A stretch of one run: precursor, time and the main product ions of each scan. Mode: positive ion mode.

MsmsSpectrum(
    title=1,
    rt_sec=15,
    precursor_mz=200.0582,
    msms={
    195.0432: 16.87,
    195.0046: 18.37,
    177.0316: 17.22,
    176.9961: 6.88,
    176.0129: 15.45,
    158.9893: 4.35,
    158.0019: 25.22,
    152.9968: 11.21,
    139.9928: 19.65,
    134.9877: 37.35,
    116.9790: 48.54,
    98.9695: 100.00,
    71.9479: 11.71,
    56.9631: 14.98
}
)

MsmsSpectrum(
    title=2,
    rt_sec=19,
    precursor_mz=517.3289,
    msms={
    486.3143: 22.94,
    327.1979: 9.41,
    221.1391: 19.34,
    177.1113: 40.38,
    147.0997: 60.99,
    147.0648: 12.61,
    133.0853: 100.00,
    117.0928: 11.25,
    117.0561: 9.38,
    103.0722: 18.48,
    103.0400: 29.47,
    89.0584: 18.81,
    87.0526: 14.56,
    59.0522: 15.99
}
)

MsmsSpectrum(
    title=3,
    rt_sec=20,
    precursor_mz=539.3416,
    msms={
    532.3307: 100.00,
    532.2784: 9.06,
    515.3118: 20.42,
    411.2664: 5.31,
    367.2134: 8.78,
    277.1602: 8.72,
    191.1278: 7.92,
    177.1099: 6.75,
    147.0990: 8.14,
    133.0866: 11.32,
    103.0805: 7.97,
    103.0368: 13.11
}
)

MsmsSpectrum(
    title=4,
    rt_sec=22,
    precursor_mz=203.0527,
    msms={
    203.0538: 91.60,
    162.1118: 13.16,
    120.9656: 100.00,
    120.0898: 4.07,
    104.9924: 5.70
}
)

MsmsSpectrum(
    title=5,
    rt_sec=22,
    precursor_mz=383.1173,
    msms={
    300.9472: 69.73,
    284.9721: 40.23,
    218.9431: 56.05,
    202.9691: 32.47,
    136.9399: 100.00,
    120.9659: 8.24
}
)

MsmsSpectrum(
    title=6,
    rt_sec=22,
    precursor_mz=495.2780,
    msms={
    382.9495: 31.16,
    331.0617: 5.20,
    330.9555: 28.70,
    314.9827: 16.04,
    300.9459: 100.00,
    292.8765: 4.89,
    284.9721: 50.25,
    270.8279: 5.17,
    218.9427: 53.51,
    202.9687: 36.32,
    166.9497: 29.48,
    150.9766: 13.82,
    136.9389: 35.98,
    114.8932: 4.79
}
)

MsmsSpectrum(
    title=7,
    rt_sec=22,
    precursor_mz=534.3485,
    msms={
    534.3464: 8.77,
    495.2590: 100.00,
    494.9659: 6.71,
    436.8292: 7.78,
    382.9454: 9.52,
    330.9568: 11.55,
    300.9462: 15.00,
    294.8712: 6.26,
    292.8763: 6.70,
    284.9714: 9.26,
    276.9007: 6.87,
    218.9411: 8.59,
    166.9501: 7.71,
    114.8919: 8.48
}
)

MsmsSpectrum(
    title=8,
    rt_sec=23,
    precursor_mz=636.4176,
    msms={
    622.8835: 19.45,
    583.3120: 80.42,
    554.8586: 26.95,
    538.8831: 54.83,
    472.8531: 26.49,
    456.8807: 51.76,
    440.9048: 19.69,
    316.9185: 22.72,
    294.8744: 21.50,
    292.8754: 100.00,
    276.9013: 29.57,
    218.9435: 18.98,
    136.9398: 24.44,
    112.8949: 25.12
}
)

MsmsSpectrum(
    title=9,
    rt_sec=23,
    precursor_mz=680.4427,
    msms={
    666.4324: 19.96,
    666.3831: 69.24,
    666.3195: 12.26,
    649.3297: 16.37,
    641.3456: 100.00,
    496.9036: 13.07,
    316.9205: 22.46,
    312.8439: 12.68,
    300.9521: 14.14,
    294.8777: 14.23,
    292.8744: 27.25,
    270.8296: 17.70,
    234.9159: 12.27,
    218.9435: 13.99
}
)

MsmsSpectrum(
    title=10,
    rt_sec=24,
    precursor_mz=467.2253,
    msms={
    467.2246: 100.00,
    465.2361: 6.78,
    464.9547: 28.37,
    382.9466: 5.79,
    302.9442: 35.67,
    300.9470: 51.03,
    292.8744: 5.02,
    286.9698: 5.90,
    284.9729: 27.37,
    220.9410: 15.97,
    218.9433: 25.95,
    202.9693: 18.52,
    138.9382: 30.79,
    136.9397: 22.77
}
)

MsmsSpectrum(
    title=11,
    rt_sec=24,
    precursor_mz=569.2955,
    msms={
    569.2925: 100.00,
    467.2252: 43.82,
    466.9507: 5.70,
    465.2455: 1.97,
    464.9514: 7.53,
    406.9543: 4.71,
    316.9308: 1.92,
    302.9449: 11.27,
    300.9467: 6.51,
    284.9698: 6.26,
    220.9423: 3.12,
    218.9426: 1.85,
    138.9369: 3.63,
    136.9408: 2.86
}
)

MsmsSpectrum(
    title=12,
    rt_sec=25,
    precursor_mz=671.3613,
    msms={
    671.3604: 100.00,
    669.3805: 8.87,
    668.8075: 9.67,
    657.3464: 27.37,
    573.8387: 3.51,
    572.8438: 3.38,
    570.8328: 7.31,
    488.8258: 3.32,
    472.8571: 7.29,
    316.9244: 3.48,
    308.8496: 3.14,
    294.8733: 2.92,
    292.8755: 11.32,
    218.9436: 2.82
}
)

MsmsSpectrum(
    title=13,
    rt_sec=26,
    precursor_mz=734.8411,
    msms={
    734.8381: 50.68,
    692.8519: 44.36,
    671.3582: 76.71,
    594.8726: 78.91,
    554.8579: 27.27,
    512.8774: 28.61,
    496.8999: 63.09,
    414.8959: 31.86,
    398.9223: 27.12,
    332.8949: 37.99,
    316.9202: 100.00,
    292.8774: 51.03,
    234.9167: 53.56,
    218.9421: 34.57
}
)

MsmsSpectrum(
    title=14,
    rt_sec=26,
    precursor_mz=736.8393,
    msms={
    736.8381: 100.00,
    735.3275: 54.39,
    734.8394: 41.92,
    692.8463: 44.92,
    671.3613: 40.65,
    594.8798: 82.03,
    554.8600: 90.92,
    496.8982: 45.70,
    392.9091: 44.38,
    316.9211: 74.56,
    294.8712: 73.05,
    292.8746: 89.99,
    234.9174: 48.63,
    218.9434: 44.26
}
)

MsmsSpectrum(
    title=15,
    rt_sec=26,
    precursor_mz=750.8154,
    msms={
    750.8150: 69.68,
    736.8273: 24.72,
    652.8342: 48.00,
    570.8371: 49.10,
    556.8671: 37.60,
    554.8586: 24.13,
    540.8849: 28.83,
    472.8547: 70.12,
    456.8888: 29.61,
    392.9067: 30.20,
    316.9203: 31.30,
    294.8742: 40.41,
    292.8752: 100.00,
    136.9401: 27.15
}
)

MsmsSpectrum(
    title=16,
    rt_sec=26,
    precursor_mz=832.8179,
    msms={
    832.8161: 61.32,
    751.3430: 31.78,
    751.2623: 39.67,
    750.8073: 53.51,
    734.8315: 52.32,
    652.8339: 53.73,
    636.8575: 27.99,
    570.8281: 71.27,
    554.8554: 60.40,
    480.9254: 29.23,
    472.8564: 67.53,
    456.8839: 27.57,
    316.9203: 52.82,
    292.8763: 100.00
}
)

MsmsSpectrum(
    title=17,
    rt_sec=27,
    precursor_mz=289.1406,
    msms={
    289.1409: 100.00,
    214.1393: 3.14,
    207.0098: 16.99,
    114.8903: 2.30
}
)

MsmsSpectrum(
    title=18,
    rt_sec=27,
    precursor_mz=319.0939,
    msms={
    319.0941: 100.00,
    317.1368: 3.54,
    317.0537: 6.56,
    316.9191: 10.97,
    289.1361: 2.91,
    274.9113: 5.43,
    236.9146: 5.97,
    234.9192: 7.85,
    220.9406: 6.82,
    218.9426: 23.79,
    176.8757: 1.91,
    138.9371: 37.04,
    136.9391: 36.91,
    94.9290: 2.84
}
)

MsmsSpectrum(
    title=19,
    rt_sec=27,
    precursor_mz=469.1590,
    msms={
    469.1614: 100.00,
    415.2262: 5.76,
    415.1524: 7.02,
    414.8986: 3.76,
    337.1035: 14.84,
    319.1083: 3.30,
    319.0893: 3.96,
    317.1138: 3.94,
    316.9197: 25.54,
    302.9667: 3.21,
    234.9171: 8.27,
    218.9441: 14.10,
    144.9264: 2.96,
    136.9403: 10.00
}
)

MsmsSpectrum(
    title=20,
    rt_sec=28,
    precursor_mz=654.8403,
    msms={
    645.3458: 32.18,
    611.3345: 28.20,
    556.9081: 58.06,
    480.9232: 33.33,
    471.1628: 78.56,
    464.9362: 27.32,
    428.1417: 41.94,
    427.1341: 31.42,
    426.1385: 66.11,
    425.1429: 100.00,
    392.9127: 34.45,
    340.8834: 46.78,
    300.9449: 52.73,
    176.8759: 33.69
}
)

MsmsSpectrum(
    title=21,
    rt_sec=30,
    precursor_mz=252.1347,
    msms={
    252.1364: 100.00,
    235.1663: 20.13,
    219.1726: 33.08,
    219.1227: 12.95,
    219.0997: 6.48,
    218.9462: 16.19,
    156.1317: 10.94,
    136.9400: 24.87,
    91.0699: 2.09
}
)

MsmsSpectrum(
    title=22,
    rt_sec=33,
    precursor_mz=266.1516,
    msms={
    266.1526: 100.00,
    261.1082: 75.88,
    261.0674: 12.40,
    250.1805: 47.80,
    249.1142: 3.46,
    249.0697: 6.92,
    239.1329: 5.08,
    231.1611: 8.33,
    224.1277: 3.28,
    159.0125: 5.53,
    157.0140: 8.24,
    135.0827: 8.28,
    133.0655: 7.59
}
)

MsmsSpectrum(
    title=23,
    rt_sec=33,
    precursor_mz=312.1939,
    msms={
    312.1946: 100.00,
    295.2209: 3.51,
    295.1517: 7.02,
    277.2134: 13.60,
    277.1394: 3.40,
    249.0847: 12.89,
    239.1242: 25.27,
    175.1113: 2.70,
    149.0218: 36.33,
    79.0675: 1.82
}
)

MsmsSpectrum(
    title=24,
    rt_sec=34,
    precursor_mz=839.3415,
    msms={
    839.3418: 10.40,
    453.1683: 100.00,
    437.1935: 5.14,
    425.1360: 23.67
}
)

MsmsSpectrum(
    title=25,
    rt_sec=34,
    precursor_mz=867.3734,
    msms={
    867.3711: 23.50,
    454.7234: 5.17,
    454.5575: 14.21,
    454.3823: 4.22,
    454.2453: 5.36,
    454.0591: 5.13,
    453.1670: 100.00
}
)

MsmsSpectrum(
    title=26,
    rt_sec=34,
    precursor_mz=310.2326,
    msms={
    310.2368: 100.00,
    293.1764: 10.19,
    292.2300: 8.24,
    275.1954: 4.94,
    250.2050: 4.71,
    250.1776: 92.82,
    228.1967: 53.42,
    211.1704: 24.00,
    193.1587: 28.37,
    175.1480: 21.29,
    151.1472: 7.32
}
)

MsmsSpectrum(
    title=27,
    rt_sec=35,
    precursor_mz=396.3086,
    msms={
    396.3095: 19.30,
    376.2623: 100.00,
    361.2721: 32.15,
    343.2643: 97.66,
    325.2550: 19.09,
    310.2366: 9.00,
    307.2503: 10.57,
    307.2382: 6.81,
    302.1866: 9.78,
    283.2460: 5.67,
    250.1808: 14.11,
    233.1539: 5.54,
    175.1450: 8.23,
    135.1159: 5.72
}
)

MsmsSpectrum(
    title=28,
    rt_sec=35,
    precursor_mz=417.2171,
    msms={
    417.2174: 61.67,
    396.3091: 7.45,
    376.2649: 23.22,
    361.2741: 12.12,
    343.2610: 31.15,
    325.2509: 6.20,
    283.2395: 4.27,
    136.0830: 6.35,
    135.0809: 9.52,
    121.0926: 23.16,
    120.0888: 65.09,
    119.0855: 100.00
}
)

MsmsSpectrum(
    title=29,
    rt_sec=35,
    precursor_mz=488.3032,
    msms={
    488.2986: 42.75,
    474.3137: 4.53,
    474.2754: 97.71,
    460.2687: 99.22,
    415.2127: 100.00,
    281.1359: 7.79,
    74.0973: 10.68
}
)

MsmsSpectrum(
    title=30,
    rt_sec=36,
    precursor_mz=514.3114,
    msms={
    514.3170: 32.47,
    502.3169: 100.00,
    460.2757: 4.12,
    415.2133: 10.52,
    100.1135: 7.09
}
)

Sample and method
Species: Mus musculus
Time: 10 months
Material: plasma
Treatment: maternal control diet plus BPA
Data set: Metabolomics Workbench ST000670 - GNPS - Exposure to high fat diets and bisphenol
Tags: Metabolomics Workbench, ST000670, MS analysis
